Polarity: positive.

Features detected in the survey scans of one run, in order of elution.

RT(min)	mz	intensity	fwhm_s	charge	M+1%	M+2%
6.11	828.290	4.3e1	4	-	-	-
6.11	793.258	2.4e1	5	-	-	-
6.11	317.086	1.5e1	3	-	-	-
6.11	182.975	1.4e1	5	-	-	-
6.14	171.998	1.8e1	15	-	-	-
6.15	527.151	2.0e1	3	-	-	-
6.15	817.246	1.9e1	3	-	-	-
6.15	479.132	1.5e1	3	-	-	-
6.16	154.996	1.8e1	4	-	-	-
6.16	186.959	4.4e1	4	-	-	-
6.16	169.981	1.7e1	8	-	-	-
6.16	139.988	1.4e1	7	-	-	-
6.17	128.955	6.1e1	13	-	-	-
6.17	158.005	2.2e1	17	-	-	-
6.19	186.963	4.6e1	6	-	-	-
6.20	100.511	1.4e1	14	-	-	-
6.22	823.358	3.6e1	4	-	-	-
6.22	141.968	3.6e1	7	-	-	-
6.22	659.202	3.7e1	3	-	-	-
6.22	761.227	1.7e1	7	-	-	-
6.23	643.176	3.8e1	3	-	-	-
6.27	112.961	1.5e1	6	-	-	-
6.27	159.968	1.3e1	12	-	-	-
6.29	509.156	4.2e1	3	-	-	-
6.30	331.091	3.4e1	4	-	-	-
6.31	145.933	1.3e1	10	-	-	-
6.32	161.137	5.9e1	2	-	-	-
6.32	481.318	5.8e1	4	-	-	-
6.32	158.009	2.0e1	3	-	-	-
6.33	301.259	4.7e1	3	-	-	-
6.35	156.975	1.6e1	2	-	-	-
6.36	478.156	5.6e1	3	-	-	-
6.39	418.081	2.9e1	4	-	-	-
6.40	817.203	5.9e1	3	-	-	-
6.40	255.213	5.6e1	3	-	-	-
6.40	1540.473	5.4e1	2	-	-	-
6.40	177.059	4.9e1	4	-	-	-
6.40	832.166	4.1e1	4	-	-	-
6.40	1195.815	2.7e1	3	-	-	-
6.40	745.215	2.1e1	4	-	-	-
6.44	195.140	1.6e1	5	-	-	-
6.47	111.988	2.7e1	19	-	-	-
6.47	115.968	1.7e1	10	-	-	-
6.49	241.891	1.7e1	4	-	-	-
6.49	895.261	1.5e1	3	-	-	-
6.50	112.961	1.6e1	7	-	-	-
6.50	156.969	1.3e1	6	-	-	-
6.50	102.015	1.3e1	2	-	-	-
6.53	158.006	2.8e1	30	-	-	-
6.53	115.967	2.1e1	18	-	-	-
6.53	761.223	1.7e1	4	-	-	-
6.54	169.984	1.8e1	6	-	-	-
6.55	186.965	4.1e1	10	-	-	-
6.58	172.002	1.4e1	7	-	-	-
6.61	730.385	1.5e1	3	-	-	-
6.62	800.301	4.2e1	2	-	-	-
6.62	567.310	3.7e1	3	-	-	-
6.62	764.403	2.9e1	3	-	-	-
6.65	112.018	3.6e1	58	-	-	-
6.66	112.963	1.4e1	3	-	-	-
6.68	169.984	1.6e1	7	-	-	-
6.69	159.970	1.8e1	5	-	-	-
6.71	141.966	3.9e1	4	1	13	18
6.73	111.986	3.6e1	14	-	-	-
6.74	186.961	5.3e1	20	-	-	-
6.74	838.287	3.3e1	2	-	-	-
6.75	130.015	1.7e1	13	-	-	-
6.77	172.001	1.8e1	17	-	-	-
6.78	821.255	3.8e1	3	-	-	-
6.81	186.963	4.7e1	5	-	-	-
6.81	154.996	1.7e1	15	-	-	-
6.82	128.956	6.2e1	48	-	-	-
6.82	791.233	1.8e1	3	-	-	-
6.83	169.987	1.8e1	5	-	-	-
6.89	111.989	2.3e1	12	-	-	-
6.90	112.965	1.7e1	5	-	-	-
6.93	158.009	2.6e1	11	-	-	-
6.93	599.178	2.3e1	5	-	-	-
6.94	130.011	1.4e1	7	-	-	-
6.96	285.177	2.5e1	5	-	-	-
6.96	169.981	1.9e1	9	-	-	-
6.96	847.257	1.5e1	4	-	-	-
6.97	112.960	1.4e1	10	-	-	-
6.98	241.892	1.4e1	7	-	-	-
6.98	110.020	2.3e1	13	-	-	-
6.98	159.968	1.5e1	8	-	-	-
6.99	154.994	2.0e1	8	-	-	-
6.99	809.228	1.6e1	4	-	-	-
7.00	631.161	2.5e1	4	-	-	-
7.00	652.218	2.4e1	3	-	-	-
7.00	145.936	1.6e1	9	-	-	-
7.01	491.139	2.8e1	4	-	-	-
7.01	498.161	2.2e1	5	-	-	-
7.01	809.258	1.5e1	5	-	-	-
7.06	330.079	3.5e1	4	-	-	-
7.06	169.984	2.3e1	8	-	-	-
7.06	509.152	1.7e1	5	-	-	-
7.08	430.007	3.9e1	4	-	-	-
7.08	426.034	3.3e1	4	-	-	-
7.08	840.258	1.8e1	5	-	-	-
7.08	139.994	1.5e1	7	-	-	-
7.10	115.969	1.8e1	12	-	-	-
7.14	301.079	3.7e1	4	-	-	-
7.14	110.019	1.6e1	5	-	-	-
7.15	368.198	1.8e1	4	-	-	-
7.15	585.426	4.9e1	3	1	50	-
7.15	382.154	2.4e1	4	-	-	-
7.15	381.181	2.1e1	4	-	-	-
7.15	775.288	1.9e1	4	-	-	-
7.15	362.149	1.6e1	4	-	-	-
7.16	709.390	6.0e1	4	-	-	-
7.16	1091.519	5.6e1	3	-	-	-
7.16	594.289	4.5e1	3	-	-	-
7.16	133.105	4.1e1	4	-	-	-
7.16	706.376	3.9e1	3	-	-	-
7.16	135.120	3.9e1	4	-	-	-
7.16	695.400	3.5e1	4	-	-	-
7.16	171.112	3.3e1	4	-	-	-
7.16	424.159	3.1e1	3	-	-	-
7.16	1093.544	2.7e1	3	-	-	-
7.16	107.088	2.2e1	4	-	-	-
7.16	265.219	2.0e1	4	-	-	-
7.16	121.099	1.5e1	5	-	-	-
7.16	388.154	1.4e1	4	-	-	-
7.16	179.148	1.3e1	2	-	-	-
7.17	307.092	5.9e1	5	-	-	-
7.17	277.208	5.1e1	4	-	-	-
7.17	387.155	3.7e1	5	-	-	-
7.17	239.188	2.5e1	5	-	-	-
7.17	167.145	2.4e1	4	-	-	-
7.17	295.218	2.4e1	2	-	-	-
7.17	236.182	1.5e1	4	-	-	-
7.18	267.074	4.5e1	6	-	-	-
7.18	374.299	4.0e1	3	-	-	-
7.18	163.041	1.9e1	4	-	-	-
7.20	315.242	1.5e1	3	-	-	-
7.21	598.327	2.1e1	4	-	-	-
7.21	100.510	1.8e1	13	-	-	-
7.21	112.961	1.7e1	5	-	-	-
7.21	675.250	1.6e1	3	-	-	-
7.23	661.288	2.5e1	4	-	-	-
7.24	661.300	2.0e1	4	-	-	-
7.25	171.997	2.4e1	4	-	-	-
7.25	154.995	1.8e1	4	-	-	-
7.25	139.989	1.5e1	13	-	-	-
7.27	158.007	2.7e1	10	-	-	-
7.27	159.974	1.5e1	4	-	-	-
7.28	659.147	3.3e1	5	-	-	-
7.28	102.014	1.4e1	6	-	-	-
7.30	143.968	1.5e1	6	-	-	-
7.32	130.014	1.4e1	6	-	-	-
7.33	115.970	1.6e1	5	-	-	-
7.34	184.989	1.5e1	4	-	-	-
7.35	186.961	5.1e1	15	-	-	-
7.37	154.994	1.9e1	6	-	-	-
7.37	169.980	1.7e1	6	-	-	-
7.39	111.986	2.7e1	13	-	-	-
7.40	110.020	2.6e1	14	-	-	-
7.40	139.992	1.8e1	9	-	-	-
7.40	127.044	1.4e1	3	-	-	-
7.40	112.962	1.4e1	6	-	-	-
7.42	396.230	3.4e1	3	-	-	-
7.42	473.140	2.5e1	5	-	-	-
7.42	111.522	1.4e1	9	-	-	-
7.43	186.963	5.3e1	17	-	-	-
7.43	130.011	2.1e1	3	-	-	-
7.44	141.965	4.1e1	16	1	15	-
7.46	158.007	2.1e1	8	-	-	-
7.48	169.983	2.1e1	4	-	-	-
7.51	169.978	1.9e1	5	-	-	-
7.52	510.201	2.6e1	3	-	-	-
7.52	110.020	2.1e1	10	-	-	-
7.52	130.012	1.3e1	4	-	-	-
7.53	115.966	1.3e1	3	-	-	-
7.53	238.074	3.9e1	3	-	-	-
7.53	112.964	2.0e1	5	-	-	-
7.53	156.970	1.4e1	5	-	-	-
7.55	613.296	3.0e1	4	-	-	-
7.55	557.170	1.3e1	4	-	-	-
7.56	612.305	4.5e1	3	-	-	-
7.58	684.476	2.9e1	3	-	-	-
7.58	253.079	1.6e1	3	-	-	-
7.59	1098.552	4.6e1	4	-	-	-
7.59	721.415	2.7e1	5	-	-	-
7.59	313.245	2.3e1	6	-	-	-
7.59	150.140	2.1e1	5	-	-	-
7.59	369.201	4.9e1	5	-	-	-
7.59	625.474	4.0e1	4	-	-	-
7.59	151.114	3.6e1	3	-	-	-
7.59	596.313	3.2e1	5	1	41	-
7.59	607.462	2.9e1	4	1	59	-
7.59	259.209	2.8e1	4	-	-	-
7.59	699.436	2.1e1	5	-	-	-
7.59	241.202	1.3e1	3	-	-	-
7.60	348.282	6.4e1	5	1	29	-
7.60	489.366	5.6e1	4	-	-	-
7.60	135.121	4.4e1	4	-	-	-
7.60	171.104	3.0e1	5	-	-	-
7.60	1045.650	1.8e1	3	-	-	-
7.61	481.326	5.0e1	6	-	-	-
